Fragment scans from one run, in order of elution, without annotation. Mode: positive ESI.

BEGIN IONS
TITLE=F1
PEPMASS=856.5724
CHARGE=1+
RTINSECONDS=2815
183.9856 999
184.9864 233
185.9994 84
207.9573 24
569.3575 21
649.6569 42
671.6139 233
758.4871 23
769.5500 77
END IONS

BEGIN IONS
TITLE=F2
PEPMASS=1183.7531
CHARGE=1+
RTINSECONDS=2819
386.3875 95
533.3313 346
543.1980 210
600.4933 285
749.5280 159
799.6390 224
877.8004 167
900.5295 272
911.7748 108
942.6256 363
1042.5786 293
1061.8207 176
1122.2213 107
1127.7694 104
1129.6996 118
1140.7637 103
1151.9077 347
1166.0356 999
END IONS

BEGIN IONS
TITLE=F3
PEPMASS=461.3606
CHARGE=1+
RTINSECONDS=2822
97.0981 25
141.1034 646
148.9521 69
155.1719 494
289.2236 999
303.2682 970
305.3719 67
307.2225 897
321.2835 443
364.2682 21
399.3632 78
429.3665 57
454.0619 81
END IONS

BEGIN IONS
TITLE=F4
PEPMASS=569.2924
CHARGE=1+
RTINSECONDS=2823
401.1063 196
457.1684 999
513.2308 132
END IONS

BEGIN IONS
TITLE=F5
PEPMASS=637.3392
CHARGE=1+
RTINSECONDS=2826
143.1276 36
147.1221 37
167.0600 36
169.2092 48
201.1730 88
227.1797 39
281.1177 35
311.2131 89
327.3838 108
338.2229 40
353.3654 49
367.2968 124
375.1654 282
376.2522 85
431.1862 275
432.2970 341
581.3682 999
582.1714 118
END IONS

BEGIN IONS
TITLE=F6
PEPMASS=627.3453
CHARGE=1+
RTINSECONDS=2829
149.1131 73
163.1345 142
171.1703 74
189.1931 100
197.0901 72
201.1666 89
213.2498 73
247.3088 83
265.3038 194
271.3104 179
287.2110 108
289.1982 243
339.3220 322
340.3852 717
341.3245 999
345.3460 677
553.6609 83
610.9655 73
END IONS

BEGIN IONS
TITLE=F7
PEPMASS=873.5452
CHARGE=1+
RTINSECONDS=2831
95.0855 42
124.9994 74
165.8648 28
184.0730 999
185.0767 97
212.0945 29
252.2688 56
253.2679 37
259.2017 26
264.2680 669
265.2714 420
282.2787 66
283.2802 59
287.2381 73
306.0734 24
327.2894 82
529.3503 31
END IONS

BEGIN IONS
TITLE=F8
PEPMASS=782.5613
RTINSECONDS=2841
184.0152 999
184.9895 228
186.0940 105
641.5448 31
723.5902 46
END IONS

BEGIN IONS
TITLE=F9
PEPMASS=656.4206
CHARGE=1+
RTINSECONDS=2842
443.1766 45
499.2386 999
555.3015 653
611.3640 150
END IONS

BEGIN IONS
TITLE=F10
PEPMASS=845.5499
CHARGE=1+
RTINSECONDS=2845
306.1180 256
459.1416 179
461.3874 252
501.3702 292
547.4669 174
559.4073 265
560.9498 242
581.3348 207
585.4744 561
615.6679 199
624.5051 318
638.6534 294
672.8407 206
722.4601 174
758.4314 657
787.1350 999
808.9641 372
818.3231 249
END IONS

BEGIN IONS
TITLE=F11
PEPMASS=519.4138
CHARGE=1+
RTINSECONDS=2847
97.8574 661
160.9503 617
166.8313 660
282.2444 586
360.3526 614
499.2256 999
505.4247 654
END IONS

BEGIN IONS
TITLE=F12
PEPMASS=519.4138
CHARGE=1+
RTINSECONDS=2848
147.0971 124
171.0049 90
221.0241 355
281.1230 112
348.2069 153
355.9146 223
363.2886 123
423.4098 116
447.4126 90
460.4601 229
461.3642 73
463.3299 119
474.4459 768
477.3241 338
487.3692 360
491.4663 105
501.3709 999
502.1587 165
END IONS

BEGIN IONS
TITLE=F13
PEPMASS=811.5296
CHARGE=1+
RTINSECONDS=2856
184.0700 230
208.0859 158
463.3287 174
503.4858 70
605.7951 37
626.5784 215
627.8436 513
634.8406 172
651.7245 311
671.6165 999
714.5205 328
722.7184 141
725.6221 308
732.7184 138
769.4783 259
794.7690 568
END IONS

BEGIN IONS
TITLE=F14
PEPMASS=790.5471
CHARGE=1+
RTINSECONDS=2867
183.9712 65
184.0727 999
185.0770 122
191.2188 54
252.2730 54
264.2682 751
299.0837 57
316.2186 49
337.8224 61
431.6504 72
490.0198 57
683.6701 59
720.1865 57
END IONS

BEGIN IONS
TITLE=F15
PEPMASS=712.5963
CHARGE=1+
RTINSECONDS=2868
252.2682 121
253.2717 105
254.2755 24
264.2683 999
265.2716 935
266.2747 234
282.2788 102
283.2823 100
284.2947 22
285.2975 24
531.5325 21
532.5381 30
533.5472 31
534.5506 35
549.5420 27
550.5465 32
END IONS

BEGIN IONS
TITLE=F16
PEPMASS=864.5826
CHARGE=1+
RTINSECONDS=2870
257.9727 219
313.3098 139
536.4152 93
599.6208 142
607.8124 220
678.3733 461
695.8367 234
763.7012 130
771.7064 331
784.6978 587
805.2839 999
836.8104 286
END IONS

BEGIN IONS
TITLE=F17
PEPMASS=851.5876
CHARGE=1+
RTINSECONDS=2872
286.8551 81
552.6554 95
564.1888 174
567.2152 194
607.6400 188
611.5493 95
666.9950 267
689.3972 222
711.3878 95
732.7456 999
735.2202 153
749.5060 197
750.8188 199
773.0618 167
788.7068 214
806.6794 356
807.6317 464
833.7660 703
END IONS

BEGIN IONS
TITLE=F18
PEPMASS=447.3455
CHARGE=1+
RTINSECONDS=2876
85.0929 75
99.0602 77
141.1007 322
148.9887 121
170.1700 37
206.0299 23
208.0771 135
242.2650 28
289.1203 999
307.2645 181
364.3510 320
365.2844 30
430.3122 674
431.3459 124
END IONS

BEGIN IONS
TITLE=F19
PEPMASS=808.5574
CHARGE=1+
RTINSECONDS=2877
413.2491 77
467.2758 139
561.7481 525
585.2466 258
624.8431 676
625.5221 296
637.6716 188
711.6123 999
791.6503 276
END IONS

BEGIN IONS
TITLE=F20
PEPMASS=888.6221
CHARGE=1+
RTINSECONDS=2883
372.3498 40
556.4295 49
560.6405 31
604.4276 43
627.6902 67
628.5879 584
639.3770 39
651.5825 293
701.6519 87
702.8005 193
703.6125 999
705.5322 99
790.6617 175
806.5432 52
825.0619 37
829.2999 186
830.6609 129
870.7371 135
END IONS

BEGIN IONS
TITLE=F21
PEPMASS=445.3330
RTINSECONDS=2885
170.1295 122
206.0350 143
240.2373 22
362.3102 515
427.4594 27
428.3802 999
429.2587 209
END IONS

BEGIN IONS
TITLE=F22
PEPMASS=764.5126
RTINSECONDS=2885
91.0542 21
93.0698 25
95.0855 31
109.1011 20
119.0854 23
121.1011 29
131.0853 25
135.1166 23
184.0731 138
237.2208 29
238.2242 29
266.2840 21
311.2580 21
312.2613 30
579.5245 43
621.4863 73
622.4905 111
623.4938 999
END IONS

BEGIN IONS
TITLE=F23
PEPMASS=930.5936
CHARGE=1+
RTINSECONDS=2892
278.1110 140
469.4139 221
470.5155 461
483.3798 190
484.3005 335
623.4823 211
625.6127 579
649.4908 133
651.6161 266
653.6708 305
745.5295 284
843.6763 215
846.3641 120
867.7307 114
872.3079 406
885.6512 123
912.5887 999
913.6118 380
END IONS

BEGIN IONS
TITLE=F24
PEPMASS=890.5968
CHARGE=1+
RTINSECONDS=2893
239.1327 184
258.0012 593
350.4258 145
549.2588 302
633.5956 446
650.3131 133
651.7467 276
653.8777 139
654.5907 138
691.4823 704
692.4062 137
704.7689 149
705.7247 918
706.4575 153
789.4626 999
792.6516 241
832.5625 165
872.5326 533
END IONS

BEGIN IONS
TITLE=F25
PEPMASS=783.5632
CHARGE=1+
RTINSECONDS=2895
124.9996 34
184.0729 999
185.0766 260
186.0773 141
END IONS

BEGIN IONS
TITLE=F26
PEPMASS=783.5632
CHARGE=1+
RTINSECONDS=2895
184.0472 999
185.0407 165
186.0623 184
495.3082 51
509.2185 29
510.7488 35
529.2936 41
532.8429 97
584.3865 46
600.6342 31
626.9094 29
642.3733 192
685.3824 66
701.2373 42
723.3060 49
724.6097 56
747.5643 135
766.7292 40
END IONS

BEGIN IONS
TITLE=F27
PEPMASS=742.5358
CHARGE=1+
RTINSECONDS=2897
184.1330 97
395.2818 135
413.3140 174
545.5192 53
560.5910 44
561.7099 99
562.4922 60
563.5245 170
579.8157 35
599.6771 999
601.7698 35
619.5643 33
627.6559 48
645.6723 51
679.5988 110
697.6121 40
724.6421 140
725.5774 858
END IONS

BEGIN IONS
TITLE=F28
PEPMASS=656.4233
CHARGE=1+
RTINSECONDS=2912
443.1768 51
499.2392 999
555.3022 720
611.3649 172
END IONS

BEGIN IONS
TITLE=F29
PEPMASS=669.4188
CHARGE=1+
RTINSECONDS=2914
169.2122 280
205.1137 385
227.0868 610
325.3637 220
341.3705 841
384.4458 601
439.3326 543
452.3718 357
468.5035 258
499.7418 648
507.5246 189
562.9532 258
608.8682 476
611.5206 999
613.3789 387
641.7759 299
651.6448 791
652.4865 924
END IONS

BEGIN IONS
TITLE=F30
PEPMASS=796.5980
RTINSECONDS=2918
577.5995 113
578.6160 317
579.6207 999
580.7131 47
625.6216 408
655.6738 34
751.6000 21
END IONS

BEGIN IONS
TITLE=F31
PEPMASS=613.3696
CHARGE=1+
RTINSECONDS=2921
255.2312 22
283.2626 23
444.1798 94
445.1828 122
499.2386 55
500.2426 472
501.2454 999
556.3049 35
557.3077 188
END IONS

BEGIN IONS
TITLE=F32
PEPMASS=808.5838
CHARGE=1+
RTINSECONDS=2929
184.0250 999
185.0033 261
186.0095 96
623.5938 137
667.6257 40
790.6599 22
END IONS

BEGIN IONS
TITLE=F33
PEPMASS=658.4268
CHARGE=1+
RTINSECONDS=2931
444.1808 24
445.1832 43
499.2383 95
500.2423 620
501.2452 999
555.3035 24
556.3048 282
557.3079 869
612.3685 26
613.3707 252
END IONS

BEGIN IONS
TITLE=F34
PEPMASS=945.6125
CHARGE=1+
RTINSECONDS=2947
319.1855 42
388.4097 33
555.5645 47
574.2540 35
627.6796 96
651.7529 36
718.3610 45
740.6854 46
754.5253 33
759.7600 112
760.4741 999
761.3839 39
778.4454 63
858.4370 309
896.5868 34
926.5885 103
927.5013 181
928.8090 54
END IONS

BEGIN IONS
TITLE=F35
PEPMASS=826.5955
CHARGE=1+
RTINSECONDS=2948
183.9967 117
385.2582 30
447.5165 37
496.4568 44
524.9071 37
685.7251 25
706.7811 27
724.6285 44
728.4482 91
766.7344 48
808.6588 999
809.7583 65
END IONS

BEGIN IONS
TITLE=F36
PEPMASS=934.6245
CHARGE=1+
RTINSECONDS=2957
342.8322 22
627.6366 194
628.6927 431
629.5637 999
630.3738 24
749.6251 26
889.6226 34
END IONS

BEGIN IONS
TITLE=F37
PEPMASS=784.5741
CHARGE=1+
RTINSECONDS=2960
184.0379 999
185.0254 330
186.0579 77
207.9351 44
522.8304 23
577.7128 21
642.3899 31
643.6875 143
687.9203 23
697.4442 24
766.5846 47
END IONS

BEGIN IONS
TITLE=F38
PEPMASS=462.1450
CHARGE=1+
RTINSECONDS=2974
111.0623 34
149.0449 265
150.0428 45
167.0553 88
225.0448 49
326.0792 37
341.0174 143
342.0178 478
356.0581 45
359.0279 329
360.0279 999
371.1444 38
430.0881 111
459.2012 36
END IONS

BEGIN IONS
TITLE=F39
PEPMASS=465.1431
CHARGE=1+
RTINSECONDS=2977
117.1592 50
149.0445 203
150.0431 103
151.0408 116
167.0551 70
171.8296 53
272.9528 49
342.0150 103
343.0143 294
344.0150 503
360.0291 233
361.0244 488
362.0257 999
402.8306 58
409.2572 60
428.3809 54
432.0859 317
END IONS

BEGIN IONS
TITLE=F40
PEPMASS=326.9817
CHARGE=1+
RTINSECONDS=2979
310.9616 9
311.9600 8
326.9837 999
END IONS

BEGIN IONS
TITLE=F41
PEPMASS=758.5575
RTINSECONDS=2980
184.0885 999
260.1442 196
347.1751 574
377.4457 301
416.0967 304
492.9230 589
534.3726 550
703.4736 221
END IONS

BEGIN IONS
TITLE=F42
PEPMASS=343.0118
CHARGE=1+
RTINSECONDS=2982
91.0574 37
93.0542 14
95.0854 25
96.0889 14
109.1012 20
286.2829 15
324.9854 17
325.9865 291
326.9835 621
343.0150 999
END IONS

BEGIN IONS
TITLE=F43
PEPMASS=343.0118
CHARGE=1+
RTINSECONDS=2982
95.1139 79
268.3230 58
325.2875 42
326.1236 165
327.0147 999
328.0393 186
END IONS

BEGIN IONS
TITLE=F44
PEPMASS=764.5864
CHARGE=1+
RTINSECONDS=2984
184.1603 198
185.0599 23
337.3491 173
364.1557 167
370.3260 307
432.1991 57
623.6569 669
666.7267 136
690.6387 99
746.6808 999
747.4705 54
END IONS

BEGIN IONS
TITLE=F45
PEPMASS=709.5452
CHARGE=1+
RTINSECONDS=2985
124.9996 23
184.0730 999
185.0767 332
186.0774 256
187.0808 30
END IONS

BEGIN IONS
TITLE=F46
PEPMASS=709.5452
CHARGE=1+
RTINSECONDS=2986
184.0369 999
185.0418 435
186.0164 309
187.0675 43
END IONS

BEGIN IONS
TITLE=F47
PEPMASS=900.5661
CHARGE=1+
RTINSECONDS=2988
527.2405 112
528.3566 234
572.3278 273
628.4420 77
643.5377 173
679.3356 161
714.5237 140
715.5050 859
716.2344 88
742.6097 90
791.7252 81
802.2021 148
802.9008 99
812.7988 188
813.5211 999
815.1221 115
848.2224 146
863.8835 86
END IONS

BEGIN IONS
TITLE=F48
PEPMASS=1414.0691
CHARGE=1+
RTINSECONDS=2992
706.6871 917
707.6135 999
708.6124 195
720.6340 120
721.6177 160
722.6249 35
889.6653 46
890.6825 72
891.6761 24
1354.0419 43
1355.2106 21
END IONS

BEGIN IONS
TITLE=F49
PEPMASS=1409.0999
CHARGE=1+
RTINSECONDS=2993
685.7092 45
703.7009 519
706.5579 999
707.6872 33
717.7532 54
720.7283 113
729.5758 22
886.7883 51
887.9021 44
888.8976 150
889.7078 987
890.5170 33
1350.2542 29
1390.4420 22
END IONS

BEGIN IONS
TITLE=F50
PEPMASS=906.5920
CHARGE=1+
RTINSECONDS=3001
184.0950 588
429.1260 197
429.7714 136
612.5862 190
623.5227 405
629.6558 178
649.5823 154
650.3640 146
651.7439 277
721.7748 999
739.8053 203
776.7125 157
820.8408 319
848.5781 464
850.5197 175
861.9205 234
887.7568 392
889.7931 647
END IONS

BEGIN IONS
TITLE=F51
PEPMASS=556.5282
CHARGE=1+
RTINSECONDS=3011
221.1079 151
244.1335 141
281.3120 80
299.3062 105
301.3723 343
319.3707 92
442.3438 139
499.3617 98
500.4073 999
501.3300 680
539.6478 57
END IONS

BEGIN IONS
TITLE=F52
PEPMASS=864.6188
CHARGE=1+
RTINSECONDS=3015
241.0613 95
582.7001 83
621.4263 129
627.7012 157
629.7283 91
652.8345 72
666.5973 57
678.5702 307
679.5793 935
777.9763 22
788.3113 156
806.7943 999
846.6099 146
END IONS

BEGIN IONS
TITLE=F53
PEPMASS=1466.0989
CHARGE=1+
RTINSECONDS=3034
732.6766 903
733.6201 999
734.6046 184
746.6562 126
747.6566 144
748.6119 31
915.8010 44
916.7017 68
1406.1670 42
END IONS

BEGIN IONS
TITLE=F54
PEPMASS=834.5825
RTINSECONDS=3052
184.1205 91
421.2668 258
550.3074 144
551.1830 328
649.7980 999
736.7871 551
747.5673 256
END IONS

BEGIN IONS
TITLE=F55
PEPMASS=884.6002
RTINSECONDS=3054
184.0488 999
185.1018 193
186.1097 102
262.0363 173
389.4799 59
445.0564 56
465.3737 91
499.4847 51
551.3789 61
573.3273 46
575.3112 62
617.5436 47
628.5583 43
699.6112 574
786.6462 159
797.6490 62
801.2437 67
867.3412 56
END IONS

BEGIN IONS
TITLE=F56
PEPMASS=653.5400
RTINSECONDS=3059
142.0428 164
143.0606 159
157.0774 226
161.0611 151
181.0226 141
184.1013 156
199.1019 154
200.1603 190
202.1430 146
213.2081 219
239.1294 154
267.2735 146
341.3765 744
342.3744 999
343.3035 499
368.2776 138
369.3247 261
529.5416 186
END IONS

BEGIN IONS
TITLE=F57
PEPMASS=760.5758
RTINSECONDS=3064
184.0383 999
185.0306 303
186.1876 639
233.1774 355
378.1559 133
504.2278 442
553.5350 145
673.5696 602
681.2849 204
734.7898 259
END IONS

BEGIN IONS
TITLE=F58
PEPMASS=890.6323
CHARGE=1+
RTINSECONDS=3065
264.1779 32
284.2330 32
327.2662 37
608.5862 32
674.3887 44
707.3234 63
708.4235 999
743.6422 46
750.7476 39
766.6807 35
787.2946 30
804.4829 37
831.4722 36
832.5374 366
833.5421 72
835.2607 31
873.8433 160
882.2413 76
END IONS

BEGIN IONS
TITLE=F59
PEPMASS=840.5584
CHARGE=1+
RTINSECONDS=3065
101.0799 21
106.0344 20
109.1008 26
120.0811 34
123.1196 21
124.9999 55
170.0582 20
184.0730 999
188.9930 27
207.0532 110
208.0004 22
218.0572 143
294.3438 22
345.1149 73
363.1306 42
528.3654 22
547.4698 149
657.3835 631
END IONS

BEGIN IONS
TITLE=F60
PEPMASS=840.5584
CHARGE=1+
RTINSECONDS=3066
343.3894 37
502.5819 35
527.3078 47
607.4747 42
621.4713 65
639.4122 34
653.5183 298
654.3817 60
655.6013 999
656.4674 105
657.5604 208
673.5728 52
697.5547 52
698.7581 57
699.6521 55
742.7643 182
781.4891 195
822.6979 107
END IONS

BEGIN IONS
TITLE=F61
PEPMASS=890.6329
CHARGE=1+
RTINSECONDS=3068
283.8616 29
350.2402 73
527.3584 218
705.5724 78
707.6448 811
754.5903 65
764.6727 49
831.4707 999
872.7145 69
END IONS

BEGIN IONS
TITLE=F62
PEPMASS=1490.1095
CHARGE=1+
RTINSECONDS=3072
732.6193 887
733.6165 93
746.6036 142
747.5957 30
758.6158 999
759.6138 115
772.7017 154
915.7662 63
941.7975 53
1431.2711 72
END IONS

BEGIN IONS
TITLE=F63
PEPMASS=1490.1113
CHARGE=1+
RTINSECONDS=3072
706.3651 538
707.7211 868
731.7923 101
732.7772 986
733.7859 145
747.0376 105
755.0006 109
755.7811 147
756.7147 91
758.7980 756
772.6973 369
782.6849 816
783.7288 999
797.6545 82
890.6606 178
942.7029 173
965.9496 107
1430.1801 319
END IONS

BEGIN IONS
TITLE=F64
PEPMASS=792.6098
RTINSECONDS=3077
297.0831 395
341.1552 999
396.4033 366
550.3072 882
651.6841 339
652.6212 619
696.4395 972
706.2516 301
749.0345 420
774.5353 851
END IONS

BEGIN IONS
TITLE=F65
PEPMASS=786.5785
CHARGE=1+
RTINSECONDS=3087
124.9997 81
127.0039 30
184.0731 999
185.0768 398
186.0775 382
187.0809 82
END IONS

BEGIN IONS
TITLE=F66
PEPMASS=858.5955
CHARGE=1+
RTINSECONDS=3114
183.9984 846
207.9745 159
651.5793 190
673.5645 999
691.6202 37
760.6716 124
770.9258 27
771.5514 450
END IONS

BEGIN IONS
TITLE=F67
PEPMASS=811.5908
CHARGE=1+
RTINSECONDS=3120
124.9996 72
184.0730 999
185.0766 299
186.0773 198
187.0805 22
END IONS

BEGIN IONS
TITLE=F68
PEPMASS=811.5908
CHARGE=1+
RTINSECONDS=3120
184.0309 999
185.0330 344
186.0225 247
187.0232 26
713.5123 107
END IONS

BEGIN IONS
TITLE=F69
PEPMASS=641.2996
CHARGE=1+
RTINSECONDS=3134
255.2573 156
255.8801 61
267.1931 150
283.2985 999
284.1918 21
311.2953 210
313.3129 38
330.1851 32
340.1465 70
355.2640 37
541.2394 30
624.5425 50
END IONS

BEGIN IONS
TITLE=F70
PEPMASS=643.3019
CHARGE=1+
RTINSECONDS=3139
267.3132 388
268.3259 99
269.2471 127
340.0142 105
341.0979 24
342.0044 102
625.2327 53
626.2662 999
626.8829 38
END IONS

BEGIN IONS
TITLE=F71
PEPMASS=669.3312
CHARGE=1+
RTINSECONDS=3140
283.1390 96
285.1352 260
298.0971 432
309.3095 357
311.2645 298
329.2569 275
341.3568 999
346.9648 201
355.9388 178
545.7684 322
560.7079 282
594.5193 93
651.5676 320
END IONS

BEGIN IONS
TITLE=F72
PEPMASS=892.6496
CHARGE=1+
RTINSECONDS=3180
271.1102 35
317.2097 49
564.5815 29
624.7481 67
707.8131 59
709.5402 706
741.3636 57
780.4283 48
833.5074 999
836.6296 97
874.8036 127
END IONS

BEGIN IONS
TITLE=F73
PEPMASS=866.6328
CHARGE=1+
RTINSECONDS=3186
183.9260 95
242.0817 75
386.2907 75
478.4335 46
528.4682 185
546.3693 110
580.4588 122
598.2931 84
681.8251 401
683.7551 89
725.6683 999
727.6147 52
784.5391 176
806.7361 312
808.6398 77
831.2998 94
848.5090 101
866.6281 368
END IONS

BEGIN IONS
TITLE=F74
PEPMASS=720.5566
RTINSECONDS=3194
183.9945 999
184.9932 137
186.0716 24
579.6945 42
END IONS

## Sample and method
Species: Mus musculus
MS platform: LTQ Orbitrap Velos
Strain: C57BL/6J
Treatment: West Nile virus E218A mutant
Method: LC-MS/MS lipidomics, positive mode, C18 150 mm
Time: 2 days
Material: brain cortex
Extract: MPLEx chloroform/methanol, lipid phase
Data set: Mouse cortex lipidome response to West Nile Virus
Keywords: omics, lipidomics, WNV
Accession: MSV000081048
